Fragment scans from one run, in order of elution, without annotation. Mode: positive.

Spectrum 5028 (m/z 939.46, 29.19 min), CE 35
482.34=999
677.07=195
728.32=195
800.19=78

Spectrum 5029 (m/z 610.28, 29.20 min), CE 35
174.35=35
195.16=158
196.15=55
224.28=27
236.16=84
237.22=38
349.28=21
365.15=78
366.17=119
367.19=36
368.18=90
369.27=105
397.25=702
398.25=951
403.97=22
434.16=28
435.42=46
436.15=93
437.21=132
448.22=730
449.21=999
561.23=22
577.24=82
578.28=330
592.25=35
593.21=28

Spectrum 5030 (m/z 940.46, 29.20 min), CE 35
704.00=999
742.30=627
775.49=821
846.44=246
894.69=154
907.95=544

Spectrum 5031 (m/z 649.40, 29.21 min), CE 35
197.35=84
281.34=110
287.29=93
345.15=999
391.29=51
407.28=264
409.00=113
410.30=83
421.19=35
437.09=37
473.26=187
491.34=103
520.20=58
520.97=116
549.94=185
613.41=121
617.01=57
621.33=125
622.09=79
632.12=24

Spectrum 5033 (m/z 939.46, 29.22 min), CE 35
637.28=418
677.61=97
745.35=391
769.21=263
780.38=290
922.96=999

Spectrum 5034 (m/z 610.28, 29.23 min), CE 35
174.27=28
192.20=20
195.20=183
196.17=47
224.11=42
236.21=84
237.24=36
337.29=36
365.26=74
366.21=138
368.26=86
369.20=126
397.24=571
398.21=999
435.51=39
436.28=87
437.16=95
448.15=616
449.15=991
577.15=39
578.23=344
592.30=51
593.29=28

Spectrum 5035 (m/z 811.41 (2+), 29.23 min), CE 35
308.24=27
657.68=22
665.80=58
666.44=139
680.15=531
680.89=164
722.70=147
723.49=49
728.05=44
736.76=999
737.43=273
788.27=197
789.03=85
793.42=101
794.35=21
802.09=25
994.50=41
995.46=26
1065.48=52
1066.54=74
1067.51=34
1164.50=107
1165.48=173
1166.48=73
1221.59=42
1222.55=89
1223.46=22

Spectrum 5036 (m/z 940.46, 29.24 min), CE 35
330.67=611
372.96=429
396.12=251
554.14=492
584.41=461
764.35=506
873.49=999
905.91=814

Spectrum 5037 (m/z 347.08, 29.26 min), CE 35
332.06=999
333.07=32

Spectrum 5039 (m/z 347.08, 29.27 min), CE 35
332.05=999
333.09=27

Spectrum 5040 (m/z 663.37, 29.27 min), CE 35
288.14=227
309.94=42
319.46=161
353.23=98
357.18=201
380.07=73
413.25=771
441.21=51
450.87=115
451.49=317
457.47=158
468.78=157
469.39=372
485.99=239
492.25=116
512.09=169
548.24=282
549.30=294
554.31=65
581.57=644
585.50=94
589.12=46
613.05=400
614.33=88
627.61=185
630.97=999
635.64=116
645.27=932

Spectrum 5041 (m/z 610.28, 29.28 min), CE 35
195.13=120
196.27=69
236.23=74
237.27=34
337.16=27
365.20=77
366.23=129
368.20=98
369.17=91
380.19=24
381.30=22
397.18=560
398.32=902
435.40=22
436.15=82
437.16=125
448.21=575
449.20=999
577.34=53
578.36=365
592.34=32
593.32=31

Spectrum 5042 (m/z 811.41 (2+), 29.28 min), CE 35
666.14=111
666.84=41
680.31=518
681.40=29
722.36=22
723.07=123
727.88=39
728.57=40
736.88=999
737.82=31
788.42=165
793.69=125
994.41=22
995.53=32
1065.59=39
1066.47=55
1164.48=68
1165.47=170
1166.54=41
1221.46=23
1222.53=53

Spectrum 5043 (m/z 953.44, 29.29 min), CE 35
596.57=999

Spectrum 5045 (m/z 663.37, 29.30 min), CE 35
257.50=168
323.34=495
336.49=139
405.36=118
413.33=269
418.24=67
421.18=210
448.33=47
476.26=71
487.12=496
504.25=134
508.46=52
522.38=481
529.15=230
551.50=67
599.24=290
607.23=768
609.50=106
627.15=153
630.86=648
644.52=328
645.36=999

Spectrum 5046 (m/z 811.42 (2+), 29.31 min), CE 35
308.24=24
665.89=31
666.54=117
672.14=21
680.20=351
681.03=155
722.74=92
723.44=61
728.10=43
736.87=999
737.84=40
788.32=154
789.08=46
793.62=82
794.41=26
994.52=31
995.48=31
1065.54=41
1066.58=67
1164.65=83
1165.55=125
1166.51=52
1221.64=22
1222.55=79
1223.53=28

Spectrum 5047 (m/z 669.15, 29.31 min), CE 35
230.06=31
269.11=46
314.12=34
323.03=109
331.06=32
332.16=38
347.09=999

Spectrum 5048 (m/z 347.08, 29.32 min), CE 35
332.02=999
333.01=23

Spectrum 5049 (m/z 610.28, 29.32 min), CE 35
174.30=26
192.18=26
195.16=172
196.22=60
224.25=34
236.30=93
237.27=41
336.36=22
348.13=22
349.14=23
365.19=106
366.27=134
368.14=105
369.17=95
381.25=22
397.17=644
398.19=952
434.30=23
435.42=41
436.16=89
437.18=110
448.14=694
449.20=999
577.26=56
578.26=395
581.28=28
592.26=43
593.13=36

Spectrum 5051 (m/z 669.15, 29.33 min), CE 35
230.19=26
241.12=21
269.15=53
305.06=23
314.15=34
323.01=123
331.03=36
332.12=31
347.11=999

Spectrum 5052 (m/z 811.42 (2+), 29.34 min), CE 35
308.30=20
665.63=24
666.52=166
671.77=26
680.35=579
681.42=31
722.36=20
722.98=180
728.10=71
736.41=184
737.07=999
788.47=137
793.62=83
994.23=21
995.28=33
1065.49=27
1066.46=63
1164.54=77
1165.52=172
1166.46=39
1221.56=31
1222.54=69
1223.64=24
1359.57=22

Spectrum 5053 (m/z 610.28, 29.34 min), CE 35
174.17=34
195.12=122
196.11=61
224.12=23
236.14=57
237.26=40
334.37=20
337.20=40
349.25=22
365.20=68
366.35=117
368.19=65
369.17=92
381.19=26
397.27=534
398.22=960
435.24=34
436.20=67
437.25=102
448.17=561
449.15=999
561.20=31
577.64=73
578.27=346
592.41=28
593.25=33

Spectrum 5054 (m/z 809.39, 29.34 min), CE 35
379.45=83
449.28=64
477.14=63
481.34=53
492.15=177
535.12=78
569.43=87
603.50=208
610.96=62
668.39=76
680.18=295
681.25=313
697.30=275
698.23=60
727.23=88
735.19=85
743.25=105
760.67=152
762.31=65
763.61=154
765.95=93
775.89=67
780.32=999
781.34=358
788.94=176
790.40=236
791.34=495
792.29=152

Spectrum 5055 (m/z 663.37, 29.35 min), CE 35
219.27=71
299.30=34
347.30=74
359.13=49
374.95=115
385.10=91
401.13=23
404.02=23
441.60=90
468.97=87
474.11=138
486.68=91
506.02=213
513.07=56
526.17=90
551.42=68
553.22=278
580.62=70
591.41=98
594.96=54
607.29=111
627.16=125
631.32=999
635.33=71
639.92=116
645.20=151
646.37=67

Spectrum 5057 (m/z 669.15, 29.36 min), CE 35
230.11=26
241.07=20
269.15=51
305.07=30
314.07=35
323.05=127
331.06=47
332.10=37
347.06=999

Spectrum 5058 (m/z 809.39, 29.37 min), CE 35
463.90=41
475.34=42
492.36=69
493.25=50
510.14=63
573.22=42
583.60=48
647.35=73
663.06=47
678.89=45
680.28=237
685.08=78
697.59=54
698.38=109
721.00=69
722.12=70
735.49=93
741.88=169
742.80=53
760.38=141
764.34=40
765.29=87
768.61=104
780.41=999
781.46=242
789.31=52
790.48=223
791.25=176

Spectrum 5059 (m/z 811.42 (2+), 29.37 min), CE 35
308.35=31
666.07=180
666.92=35
671.40=26
679.78=229
680.46=501
722.66=137
723.38=51
727.69=55
728.46=38
736.25=410
736.98=999
787.79=81
788.57=193
793.14=67
793.93=73
801.67=33
994.44=32
995.47=38
1065.45=70
1066.45=77
1067.51=26
1164.50=153
1165.54=167
1166.61=45
1221.53=49
1222.52=90
1223.54=40

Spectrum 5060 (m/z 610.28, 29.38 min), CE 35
174.15=21
195.18=125
196.18=45
236.13=60
237.28=39
365.24=74
366.21=107
367.63=23
368.27=56
369.22=75
397.23=523
398.23=906
435.23=30
436.08=96
437.19=87
448.22=515
449.21=999
561.16=20
577.29=38
578.22=309
592.21=39
593.37=31

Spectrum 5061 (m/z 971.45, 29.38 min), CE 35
584.99=737
725.31=999
795.32=677

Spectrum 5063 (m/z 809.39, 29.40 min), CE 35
362.58=44
379.13=89
426.28=58
492.38=86
504.14=53
569.32=41
583.32=44
643.35=66
662.81=103
680.38=282
681.42=54
686.33=113
697.28=60
698.29=70
720.77=43
735.39=82
743.26=70
748.75=107
760.88=129
761.79=61
763.43=80
764.38=169
774.19=108
780.31=999
781.35=230
790.58=102
791.44=195
792.30=75

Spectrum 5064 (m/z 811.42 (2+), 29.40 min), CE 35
308.29=37
666.22=149
666.89=41
680.22=420
681.03=156
723.00=206
723.96=21
728.23=44
736.34=132
736.97=999
737.95=37
788.33=174
789.02=46
793.64=107
794.38=23
801.98=26
994.59=23
995.41=21
1065.56=46
1066.51=66
1067.55=22
1164.64=84
1165.56=152
1166.55=63
1222.57=65
1223.54=24
1359.59=30

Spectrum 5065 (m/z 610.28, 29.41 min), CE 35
174.21=34
195.10=199
196.17=64
236.17=92
237.21=41
365.13=102
366.23=149
367.34=22
368.28=74
369.27=85
397.18=717
398.25=999
413.21=22
434.08=22
435.29=28
436.25=79
437.25=122
448.21=685
449.18=962
561.22=24
577.33=97
578.27=346
592.15=42
593.25=35

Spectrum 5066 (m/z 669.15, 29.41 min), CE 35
241.08=31
269.13=51
305.02=35
314.17=39
323.02=131
331.05=43
332.06=36
347.07=999

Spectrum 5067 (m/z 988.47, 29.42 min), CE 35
345.37=192
409.61=999
455.50=502
473.35=508
647.30=526
733.35=445

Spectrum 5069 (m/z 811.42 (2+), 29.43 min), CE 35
308.20=24
456.29=23
666.34=174
680.36=752
681.47=26
722.82=103
723.56=68
727.62=24
728.70=28
736.76=999
737.47=330
788.48=241
793.55=108
794.48=36
802.15=30
994.62=31
995.43=37
1065.38=50
1066.43=78
1067.29=23
1164.48=95
1165.50=147
1166.57=68
1221.89=44
1222.58=61
1223.44=46
1359.63=22

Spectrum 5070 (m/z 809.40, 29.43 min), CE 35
396.41=84
430.18=53
492.19=110
520.43=60
584.51=100
653.37=50
676.43=65
680.21=165
681.49=61
686.71=140
697.37=270
698.24=200
731.47=52
733.79=56
735.58=70
742.80=155
760.44=390
761.17=86
763.42=70
768.22=77
777.82=100
780.36=999
781.49=543
782.92=60
786.75=191
790.22=93
791.48=283
792.49=216

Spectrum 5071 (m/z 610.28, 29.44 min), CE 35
174.21=21
195.15=171
196.26=70
224.16=30
236.31=95
237.13=55
337.13=41
365.21=111
366.19=128
367.36=26
368.22=83
369.25=90
397.19=650
398.17=999
434.22=21
435.11=28
436.12=92
437.16=138
448.25=760
449.31=947
577.35=64
578.26=350
592.15=54
593.28=33

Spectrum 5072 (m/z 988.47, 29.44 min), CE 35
411.26=128
436.35=64
437.39=202
466.94=497
641.50=354
715.21=63
808.56=306
820.59=595
894.56=202
970.40=927
972.80=999

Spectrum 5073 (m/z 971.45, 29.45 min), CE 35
430.36=190
529.25=471
572.59=999
700.62=480
762.17=281

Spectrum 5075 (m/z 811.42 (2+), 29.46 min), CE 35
308.19=34
611.98=22
665.80=27
666.42=166
667.34=23
671.89=23
680.17=424
681.07=135
722.84=141
723.47=56
727.84=58
728.94=29
736.78=999
737.48=310
788.45=166
793.70=92
995.52=33
1018.59=27
1065.41=35
1066.38=46
1164.56=57
1165.56=190
1166.60=70
1221.77=30
1222.49=70
1223.37=21

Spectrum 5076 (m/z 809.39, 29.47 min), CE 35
395.99=48
411.70=50
413.17=159
549.05=119
552.26=42
583.43=121
594.35=79
619.24=83
620.80=121
680.47=312
686.22=59
697.58=92
698.40=141
700.55=57
710.93=50
731.02=152
735.20=120
742.31=146
743.14=161
760.62=266
761.51=60
764.26=63
769.30=43
780.32=999
781.29=539
786.97=84
790.29=188
791.30=376

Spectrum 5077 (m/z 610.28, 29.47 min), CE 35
174.13=22
195.08=160
196.17=42
224.22=23
236.32=63
237.31=34
337.32=30
348.27=35
365.16=60
366.18=145
368.27=70
369.23=131
381.18=20
397.22=557
398.32=986
413.99=29
435.32=37
436.08=80
437.22=121
448.20=487
449.28=999
577.62=41
578.35=323
592.25=63
593.26=20

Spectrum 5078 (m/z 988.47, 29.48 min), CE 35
460.03=490
573.30=999
807.65=930
808.33=401
809.12=603
826.21=703
842.48=625
969.90=425

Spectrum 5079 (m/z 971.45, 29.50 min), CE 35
792.18=169
809.04=906
859.33=685
866.53=999

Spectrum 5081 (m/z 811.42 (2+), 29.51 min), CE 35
308.21=23
456.21=29
666.24=116
680.22=413
680.94=103
722.95=131
728.58=32
736.89=999
737.90=41
788.49=156
789.50=27
793.54=44
801.84=36
994.61=39
995.45=22
1065.37=44
1066.45=61
1164.49=63
1165.54=191
1166.50=38
1221.50=31
1222.53=82
1223.40=25

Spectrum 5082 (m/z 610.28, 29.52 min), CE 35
174.21=29
175.27=22
191.92=23
195.18=164
196.23=51
224.25=24
236.18=69
237.16=36
336.34=25
337.28=21
354.00=23
365.22=113
366.18=140
368.02=101
369.23=108
397.21=601
398.21=999
413.31=26
434.19=23
435.18=29
436.24=95
437.11=113
448.16=649
449.18=959
577.19=83
578.25=302
592.19=33
593.17=46

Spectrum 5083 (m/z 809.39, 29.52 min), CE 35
379.96=92
420.31=112
565.46=271
583.28=88
584.49=184
602.84=121
604.36=77
629.08=83
652.42=122
662.46=78
671.71=101
676.47=116
680.00=448
681.41=285
685.16=198
697.51=136
718.67=102
719.48=110
742.77=129
759.98=150
760.84=553
765.45=137
773.49=117
780.44=999
781.51=285
789.20=185
791.32=413
792.67=225

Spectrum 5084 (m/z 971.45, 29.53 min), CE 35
620.34=196
625.16=472
674.70=451
730.71=471
824.16=320
843.92=468
907.54=999
939.98=237

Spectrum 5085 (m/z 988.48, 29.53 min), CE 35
391.54=265
678.55=691
808.47=684
817.65=831
827.36=906
829.32=999
960.24=306

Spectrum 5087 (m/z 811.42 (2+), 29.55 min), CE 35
308.29=33
421.22=25
439.17=21
456.10=30
665.70=44
666.40=156
671.47=30
680.18=565
680.94=172
723.10=169
728.16=76
736.75=999
737.48=378
788.60=208
793.71=62
994.30=35
995.43=51
996.48=21
1066.55=70
1067.53=23
1164.49=90
1165.53=175
1166.64=77
1221.73=34
1222.52=114
1223.52=39

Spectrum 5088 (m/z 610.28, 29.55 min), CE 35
174.26=30
192.31=25
195.19=179
196.23=64
236.26=78
237.17=31
365.23=83
366.24=132
367.31=24
368.18=88
369.28=108
381.27=28
397.22=565
398.19=999
403.87=21
435.34=35
436.23=127
437.13=109
448.19=703
449.23=921
560.99=26
577.27=77
578.26=340
592.18=77
593.31=32

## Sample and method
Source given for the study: Spinacia oleracea
MS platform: LTQ-FT (Thermo Fisher Scientific)
Sample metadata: cultivar: Kurohaminstarland; organism: Spinacia oleracea; tissue: leaf
Study: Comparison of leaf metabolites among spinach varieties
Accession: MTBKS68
